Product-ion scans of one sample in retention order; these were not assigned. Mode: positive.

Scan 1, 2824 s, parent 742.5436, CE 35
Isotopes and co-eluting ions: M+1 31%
S >50%: 601.5114

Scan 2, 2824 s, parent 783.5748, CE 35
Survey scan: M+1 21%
S >50%: 521.4981, 502.5069, 520.7176, 503.4521
M 15-50%: 693.4194, 500.9445, 704.1639, 471.0128, 538.3683, 715.1707

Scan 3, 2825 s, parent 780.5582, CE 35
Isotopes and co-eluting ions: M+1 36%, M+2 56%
S >50%: 500.2792, 548.9380, 502.4172
M 15-50%: 520.4849, 762.9570, 456.9346, 697.2589, 336.9902, 705.4753, 548.1104

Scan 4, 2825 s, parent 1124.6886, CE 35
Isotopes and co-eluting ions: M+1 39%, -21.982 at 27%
S >50%: 1066.6174
M 15-50%: 1065.7960, 1106.6514
W <15%: 995.5703, 1105.7971, 1096.7200, 1067.5486, 1038.6233, 994.7148, 1062.5645

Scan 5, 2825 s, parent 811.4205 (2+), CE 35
S >50%: 736.7726, 680.3908
M 15-50%: 737.5750, 788.3560, 1165.5775
W <15%: 666.1517, 723.0504, 789.0247, 1222.5371, 1164.4946

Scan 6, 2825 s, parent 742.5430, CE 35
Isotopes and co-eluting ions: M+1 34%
S >50%: 601.4975

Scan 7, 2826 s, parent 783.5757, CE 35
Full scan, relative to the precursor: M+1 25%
S >50%: 502.3657, 520.2819, 503.4468, 521.5972
M 15-50%: 766.0660, 520.9078, 513.2253, 600.4792, 692.0862, 308.2064

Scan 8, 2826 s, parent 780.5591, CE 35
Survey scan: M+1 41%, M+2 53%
S >50%: 500.2828, 542.7321
M 15-50%: 502.4344, 748.7499, 697.5523, 548.1345, 597.5139, 744.6891, 534.0465, 236.0432

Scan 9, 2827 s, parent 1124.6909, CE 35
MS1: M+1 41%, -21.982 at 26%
S >50%: 1066.6462
M 15-50%: 1106.5292, 1065.8250
W <15%: 995.5912, 1067.6033, 1038.6277, 1096.6848, 994.8511, 864.4525, 949.5312

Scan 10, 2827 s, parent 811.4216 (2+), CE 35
S >50%: 736.7489, 680.3747
M 15-50%: 737.5449, 1165.5466, 666.4581, 788.5005
W <15%: 722.7796, 793.5955, 1222.5262, 1066.3547

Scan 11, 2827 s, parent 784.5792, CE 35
S >50%: 504.2449, 521.5491, 553.5356, 502.9729, 601.5562
M 15-50%: 766.5897, 599.4070, 704.8447, 663.3766, 644.2001

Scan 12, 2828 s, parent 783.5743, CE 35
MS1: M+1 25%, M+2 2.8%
S >50%: 502.3281, 553.4939, 503.5275, 520.5505
M 15-50%: 554.4178, 599.5560, 521.3618, 739.1542
W <15%: 767.7014, 671.1581

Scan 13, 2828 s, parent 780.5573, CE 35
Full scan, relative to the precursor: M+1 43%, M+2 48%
S >50%: 548.8185, 500.4506, 520.3932, 518.0795, 502.3256
M 15-50%: 737.4802, 763.1339, 710.9377, 744.2067, 569.0867

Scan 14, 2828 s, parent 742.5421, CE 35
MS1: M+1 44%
S >50%: 601.4528

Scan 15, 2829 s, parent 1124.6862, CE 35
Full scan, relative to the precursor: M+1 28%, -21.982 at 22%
S >50%: 1066.6309
M 15-50%: 1065.8250, 1106.6008
W <15%: 995.5979, 1067.6509, 1105.7307, 1038.5929, 1096.6777, 1062.7322, 864.5669

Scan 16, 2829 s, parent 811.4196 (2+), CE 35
S >50%: 736.7946
M 15-50%: 680.6867, 737.4089, 679.9904, 1165.5309, 788.4840, 722.8937
W <15%: 666.1730, 1164.5188, 794.0798

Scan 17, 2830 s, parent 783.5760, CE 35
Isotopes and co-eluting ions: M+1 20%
S >50%: 520.4301, 502.1975, 503.2944
M 15-50%: 671.1802, 615.4606, 652.2224
W <15%: 504.5093, 521.5898, 532.6926, 475.5184

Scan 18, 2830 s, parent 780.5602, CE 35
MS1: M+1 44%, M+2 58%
S >50%: 500.4122, 502.4771
M 15-50%: 520.3898, 737.3355, 597.5995, 697.2057, 548.9579, 704.3322, 333.3852, 464.0443

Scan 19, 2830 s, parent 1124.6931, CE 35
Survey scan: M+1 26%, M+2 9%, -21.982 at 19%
S >50%: 1066.5477
M 15-50%: 1106.5803
W <15%: 995.6217, 1096.5753, 1038.5972, 1067.6619, 994.9099, 864.5750, 949.6942, 899.5562

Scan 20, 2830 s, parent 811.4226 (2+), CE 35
S >50%: 736.9141
M 15-50%: 680.5148, 788.5140
W <15%: 1165.5159, 722.9560, 666.2104, 679.8881, 1164.6866, 793.5977, 1222.5585

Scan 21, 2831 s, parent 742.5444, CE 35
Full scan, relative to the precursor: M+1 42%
S >50%: 601.4185

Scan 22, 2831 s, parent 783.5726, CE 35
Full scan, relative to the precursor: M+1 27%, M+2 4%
S >50%: 503.3178, 502.3110
M 15-50%: 520.3610, 521.5533, 761.3494, 499.3745
W <15%: 708.6205, 710.8368, 559.5918, 642.4842

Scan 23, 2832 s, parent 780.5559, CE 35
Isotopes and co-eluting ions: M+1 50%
S >50%: 548.3334, 502.4745, 728.4330, 737.5624, 500.3193
M 15-50%: 762.9970, 761.9955, 695.4827, 499.3873, 522.0211

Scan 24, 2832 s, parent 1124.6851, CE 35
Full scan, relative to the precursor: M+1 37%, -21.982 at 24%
S >50%: 1066.6267
M 15-50%: 1106.5730, 1065.7515
W <15%: 995.6154, 1096.4941, 1038.6285, 1067.6541, 994.7229, 864.5074, 1062.6278

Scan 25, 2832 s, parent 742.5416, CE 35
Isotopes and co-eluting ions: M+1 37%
S >50%: 601.4327

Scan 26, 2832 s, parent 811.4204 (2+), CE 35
S >50%: 736.9290
M 15-50%: 680.1970, 788.5422
W <15%: 681.0029, 1165.5120, 722.8157, 666.5772, 1164.6454, 794.0798, 1066.4641

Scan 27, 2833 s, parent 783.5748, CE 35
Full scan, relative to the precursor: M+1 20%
S >50%: 502.4324, 503.4163
M 15-50%: 521.3172, 679.6400, 699.9098, 520.3508, 443.4528, 499.4963, 477.4000, 600.5731

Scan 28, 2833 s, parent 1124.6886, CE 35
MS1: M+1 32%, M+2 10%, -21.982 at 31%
S >50%: 1066.5862
M 15-50%: 1065.6702, 1106.7096
W <15%: 1106.0483, 995.5797, 1067.5818, 1038.7129, 1096.6772, 994.6862, 1062.6421

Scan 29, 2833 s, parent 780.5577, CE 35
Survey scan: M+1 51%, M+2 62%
S >50%: 502.5408, 500.4066, 548.5555, 520.3809, 425.3776
M 15-50%: 417.4428, 763.4505, 737.1609, 619.3914, 330.9249

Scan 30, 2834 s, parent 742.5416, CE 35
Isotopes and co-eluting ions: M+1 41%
S >50%: 601.4389

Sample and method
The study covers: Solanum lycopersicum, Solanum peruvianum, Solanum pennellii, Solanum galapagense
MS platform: LTQ-FT (Thermo Fisher Scientific)
Sample: tissue: fruit; cultivar: LA0372; organism: Solanum peruvianum
Study: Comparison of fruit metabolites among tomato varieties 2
